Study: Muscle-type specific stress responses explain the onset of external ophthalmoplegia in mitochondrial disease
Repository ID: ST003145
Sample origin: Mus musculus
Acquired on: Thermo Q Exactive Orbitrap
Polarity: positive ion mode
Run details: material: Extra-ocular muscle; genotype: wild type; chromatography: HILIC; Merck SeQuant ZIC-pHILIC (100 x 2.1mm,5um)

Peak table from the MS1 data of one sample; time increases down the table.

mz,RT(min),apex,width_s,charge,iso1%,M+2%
308.091,9.06,1.5e5,22,-,-,-
192.160,9.06,1.5e5,12,-,-,-
306.264,9.06,1.4e5,21,-,-,-
293.063,9.06,1.4e5,8,-,-,-
233.138,9.06,1.4e5,8,-,-,-
247.140,9.06,1.4e5,7,-,-,-
143.082,9.06,1.4e5,10,-,-,-
168.066,9.06,1.4e5,36,-,-,-
219.134,9.06,1.3e5,14,-,-,-
222.170,9.06,1.3e5,34,-,-,-
98.096,9.06,1.3e5,34,-,-,-
182.024,9.06,1.2e5,16,-,-,-
186.112,9.06,1.2e5,10,-,-,-
246.243,9.06,1.2e5,12,-,-,-
309.227,9.06,1.2e5,20,-,-,-
218.175,9.06,1.1e5,7,-,-,-
198.113,9.06,1.1e5,36,-,-,-
125.038,9.06,9.4e4,10,-,-,-
245.150,9.06,9.3e4,9,-,-,-
133.061,9.08,2.0e6,20,-,-,-
60.064,9.08,1.3e6,20,-,-,-
786.164,9.08,7.6e5,10,1,32,-
354.078,9.08,6.9e5,8,-,-,-
117.104,9.08,6.0e5,20,-,-,-
282.146,9.08,3.0e5,9,-,-,-
343.162,9.08,1.3e5,15,-,-,-
330.202,9.08,9.7e4,17,-,-,-
115.050,9.09,9.4e5,17,-,-,-
90.055,9.09,8.9e5,30,-,-,-
116.114,9.09,3.0e5,21,-,-,-
457.111,9.09,1.8e5,12,-,-,-
148.060,9.09,1.2e5,7,-,-,-
164.067,9.11,1.9e5,28,-,-,-
116.037,9.15,4.8e5,9,-,-,-
90.091,9.15,2.1e5,91,-,-,-
152.071,9.15,2.0e5,20,-,-,-
290.160,9.15,1.7e5,16,-,-,-
381.180,9.15,1.6e5,14,-,-,-
126.103,9.15,1.4e5,9,-,-,-
116.066,9.17,1.9e6,6,-,-,-
588.110,9.17,5.4e5,10,1,20,-
86.096,9.17,2.8e5,27,-,-,-
171.090,9.17,2.1e5,13,-,-,-
254.080,9.17,2.0e5,19,-,-,-
116.055,9.19,2.8e5,12,-,-,-
131.081,9.19,2.3e5,15,-,-,-
104.107,9.19,2.3e5,14,-,-,-
384.151,9.19,2.0e5,9,-,-,-
120.065,9.19,1.3e5,35,-,-,-
71.062,9.19,1.3e5,16,-,-,-
213.054,9.19,1.1e5,17,-,-,-
237.054,9.19,1.0e5,13,-,-,-
116.065,9.21,7.4e5,14,-,-,-
156.102,9.21,2.8e5,9,-,-,-
236.070,9.21,1.4e5,14,-,-,-
196.170,9.21,1.3e5,7,-,-,-
177.098,9.23,3.4e5,15,-,-,-
74.060,9.23,3.4e5,62,-,-,-
354.202,9.23,2.5e5,19,-,-,-
70.063,9.23,2.3e5,6,-,-,-
112.087,9.23,1.3e5,34,-,-,-
241.129,9.23,1.2e5,10,-,-,-
73.016,9.23,1.1e5,63,-,-,-
274.201,9.25,2.1e5,19,-,-,-
206.154,9.25,1.7e5,28,-,-,-
400.146,9.27,4.6e5,12,-,-,-
132.077,9.27,3.9e5,17,-,-,-
222.097,9.27,1.1e5,12,-,-,-
145.097,9.27,1.0e5,13,-,-,-
99.055,9.27,9.8e4,27,-,-,-
102.091,9.29,1.6e6,8,-,-,-
157.097,9.29,6.8e5,17,-,-,-
231.170,9.29,6.3e5,13,1,17,-
208.064,9.29,3.8e5,14,-,-,-
309.148,9.29,3.6e5,14,-,-,-
136.014,9.29,1.3e5,9,-,-,-
196.080,9.29,1.2e5,10,-,-,-
198.089,9.31,2.0e6,12,1,6,-
117.077,9.31,4.6e5,8,-,-,-
70.068,9.31,1.6e5,9,-,-,-
189.123,9.33,2.3e6,13,1,7,-
116.074,9.33,2.1e6,15,-,-,-
285.083,9.33,4.6e5,12,-,-,-
116.038,9.33,3.7e5,7,-,-,-
116.060,9.33,3.5e5,14,-,-,-
284.135,9.33,2.5e5,23,-,-,-
567.190,9.33,2.0e5,9,-,-,-
217.155,9.33,9.7e4,12,-,-,-
327.158,9.35,2.2e6,22,1,15,7
61.040,9.35,1.3e6,80,-,-,-
399.162,9.35,7.9e5,10,-,-,-
212.084,9.35,2.0e5,8,-,-,-
224.067,9.35,2.0e5,8,-,-,-
298.106,9.35,1.5e5,12,-,-,-
132.066,9.35,1.1e5,8,-,-,-
68.050,9.35,1.1e5,16,-,-,-
60.058,9.37,4.3e5,6,-,-,-
153.054,9.37,2.0e5,13,-,-,-
297.144,9.37,1.7e5,8,-,-,-
299.258,9.37,1.5e5,41,-,-,-
126.022,9.37,1.4e5,19,-,-,-
213.123,9.37,1.4e5,7,-,-,-
102.091,9.39,1.8e6,17,1,7,-
153.041,9.39,6.6e5,14,-,-,-
135.030,9.39,4.8e5,13,-,-,-
182.072,9.39,2.2e5,6,-,-,-
202.082,9.39,2.1e5,9,-,-,-
156.138,9.39,1.2e5,7,-,-,-
172.133,9.39,1.1e5,6,-,-,-
202.107,9.39,1.1e5,6,-,-,-
375.223,9.39,9.4e4,9,-,-,-
322.055,9.41,1.1e6,12,-,-,-
306.081,9.41,5.4e5,9,-,-,-
59.062,9.41,4.5e5,14,-,-,-
150.077,9.41,2.4e5,10,-,-,-
270.148,9.41,2.3e5,10,-,-,-
342.152,9.41,2.2e5,9,-,-,-
201.112,9.41,1.9e5,10,-,-,-
89.071,9.41,1.4e5,16,-,-,-
254.138,9.41,1.2e5,23,-,-,-
190.144,9.42,8.7e5,10,-,-,-
183.043,9.42,8.2e5,17,-,-,-
100.076,9.42,5.4e5,23,-,-,-
247.129,9.42,4.1e5,12,-,-,-
219.134,9.42,2.4e5,10,-,-,-
230.113,9.42,2.1e5,9,-,-,-
371.112,9.42,2.1e5,8,-,-,-
198.011,9.42,1.4e5,10,-,-,-
168.033,9.42,1.3e5,6,-,-,-
204.098,9.44,2.9e5,9,-,-,-
60.081,9.44,2.8e5,7,-,-,-
163.071,9.44,2.8e5,6,-,-,-
183.078,9.44,2.7e5,8,-,-,-
285.096,9.44,1.6e5,12,-,-,-
147.044,9.46,1.4e6,12,-,-,-
123.044,9.46,1.3e6,10,-,-,-
119.049,9.46,6.9e5,13,-,-,-
59.073,9.46,6.5e5,7,-,-,-
270.119,9.46,5.9e5,9,-,-,-
186.185,9.46,5.2e5,16,-,-,-
363.155,9.46,3.1e5,6,-,-,-
139.123,9.46,3.0e5,20,-,-,-
255.134,9.46,2.9e5,7,-,-,-
247.165,9.46,2.0e5,12,-,-,-
76.039,9.46,1.4e5,10,-,-,-
204.123,9.48,1.8e6,5,-,-,-
240.108,9.48,1.1e6,10,-,-,-
269.088,9.48,9.2e5,5,-,-,-
144.065,9.48,6.9e5,10,-,-,-
134.081,9.48,6.1e5,22,-,-,-
69.045,9.48,5.3e5,113,-,-,-
158.154,9.48,4.4e5,13,-,-,-
86.060,9.48,3.8e5,8,-,-,-
230.152,9.48,3.6e5,13,-,-,-
162.076,9.48,3.4e5,8,-,-,-
231.160,9.48,2.8e5,12,-,-,-
149.117,9.48,2.6e5,23,-,-,-
240.142,9.48,2.3e5,13,-,-,-
128.071,9.48,1.9e5,14,-,-,-
59.063,9.48,1.5e5,23,-,-,-
149.027,9.50,6.3e5,10,-,-,-
275.135,9.50,4.9e5,9,-,-,-
369.212,9.50,3.5e5,8,-,-,-
203.184,9.50,3.5e5,6,-,-,-
358.216,9.50,2.3e5,8,-,-,-
150.113,9.52,7.9e5,22,-,-,-
59.073,9.54,2.3e6,5,-,-,-
162.059,9.54,2.2e6,5,-,-,-
162.097,9.54,1.9e6,20,-,-,-
162.169,9.54,1.3e6,10,-,-,-
105.074,9.54,3.8e5,8,-,-,-
60.081,9.56,1.8e6,8,-,-,-
162.089,9.56,1.7e6,17,-,-,-
199.037,9.56,1.3e6,13,-,-,-
151.096,9.56,5.4e5,12,-,-,-
103.039,9.58,8.0e5,16,-,-,-
428.131,9.58,7.1e5,10,-,-,-
162.331,9.60,1.4e6,10,-,-,-
85.028,9.60,7.9e5,6,-,-,-
179.041,9.62,7.6e5,9,-,-,-
161.894,9.66,1.2e6,16,-,-,-
59.049,9.66,5.7e5,17,-,-,-
101.060,9.66,4.0e5,21,-,-,-
55.054,9.68,9.7e5,10,-,-,-
162.333,9.70,9.7e5,16,-,-,-
177.043,9.70,8.4e5,13,-,-,-
164.113,9.70,6.4e5,14,-,-,-
711.069,9.70,5.8e5,14,-,-,-
91.668,9.70,3.4e5,19,-,-,-
161.130,9.72,2.2e6,14,-,-,-
713.066,9.72,5.6e5,15,-,-,-
202.180,9.73,2.3e6,30,-,-,-
220.082,9.73,1.0e6,14,-,-,-
85.028,9.73,9.3e5,9,-,-,-
238.092,9.73,6.4e5,6,-,-,-
123.989,9.73,5.2e5,8,-,-,-
55.054,9.75,7.5e5,10,-,-,-
408.143,9.75,6.2e5,7,-,-,-
259.092,9.77,5.8e5,9,-,-,-
261.119,9.77,5.2e5,7,-,-,-
